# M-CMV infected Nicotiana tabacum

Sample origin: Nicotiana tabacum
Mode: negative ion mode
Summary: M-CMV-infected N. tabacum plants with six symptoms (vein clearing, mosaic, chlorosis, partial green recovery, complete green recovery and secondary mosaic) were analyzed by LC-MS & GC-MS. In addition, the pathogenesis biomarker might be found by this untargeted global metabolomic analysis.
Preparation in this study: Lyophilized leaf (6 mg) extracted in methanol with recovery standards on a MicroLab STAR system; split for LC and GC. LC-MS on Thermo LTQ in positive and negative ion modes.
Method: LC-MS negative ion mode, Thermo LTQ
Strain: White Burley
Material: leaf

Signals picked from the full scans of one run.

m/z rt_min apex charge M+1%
695.5 6.08 4.0e4 1 43
955.5 6.08 1.1e4 1 27
743.6 6.09 3.5e4 1 48
671.6 6.09 6.6e3 1 42
254.6 6.10 1.1e4 - -
415.4 6.10 8.2e3 1 29
372.3 6.12 3.5e4 - -
373.0 6.13 3.1e5 1 16
329.2 6.13 1.6e5 1 19
255.3 6.13 1.1e5 - -
328.5 6.13 4.2e4 - -
135.0 6.13 3.5e4 - -
825.1 6.13 6.1e3 - -
311.4 6.14 4.0e4 1 20
693.5 6.14 3.0e4 1 55
741.6 6.15 1.1e5 1 43
635.8 6.16 8.2e3 - -
805.5 6.16 6.9e3 1 41
719.6 6.17 2.2e4 1 43
875.7 6.17 9.3e3 - -
587.6 6.17 8.2e3 1 47
280.4 6.19 9.4e3 - -
658.6 6.21 6.1e4 - -
390.4 6.21 1.6e4 - -
391.1 6.21 1.0e4 - -
106.3 6.21 9.3e3 - -
846.7 6.21 6.1e3 - -
372.9 6.22 2.6e6 1 18
329.1 6.22 1.7e6 1 16
255.3 6.22 8.6e5 1 17
372.0 6.22 4.7e5 - -
817.7 6.22 3.3e5 1 40
135.0 6.22 2.2e5 1 7
91.0 6.22 1.8e5 1 7
404.6 6.22 5.6e4 - -
674.9 6.22 1.7e4 - -
370.6 6.22 1.5e4 - -
774.8 6.22 1.1e4 - -
889.1 6.22 1.1e4 - -
369.7 6.22 9.0e3 - -
389.2 6.22 7.9e3 - -
891.2 6.22 6.5e3 - -
815.7 6.23 7.2e5 1 45
659.2 6.23 3.7e5 1 49
328.4 6.23 3.2e5 - -
167.1 6.23 1.2e4 - -
888.7 6.23 1.0e4 - -
676.2 6.23 8.9e3 - -
365.4 6.23 8.7e3 - -
732.7 6.23 8.6e3 - -
389.9 6.23 6.4e3 - -
913.4 6.24 4.5e4 1 55
793.7 6.24 2.8e4 1 47
923.6 6.24 2.4e4 1 56
921.3 6.24 7.1e3 - -
667.5 6.24 6.3e3 - -
935.4 6.24 7.5e3 - -
228.8 6.26 7.2e3 - -
144.9 6.27 4.5e4 - -
92.3 6.44 1.0e4 - -
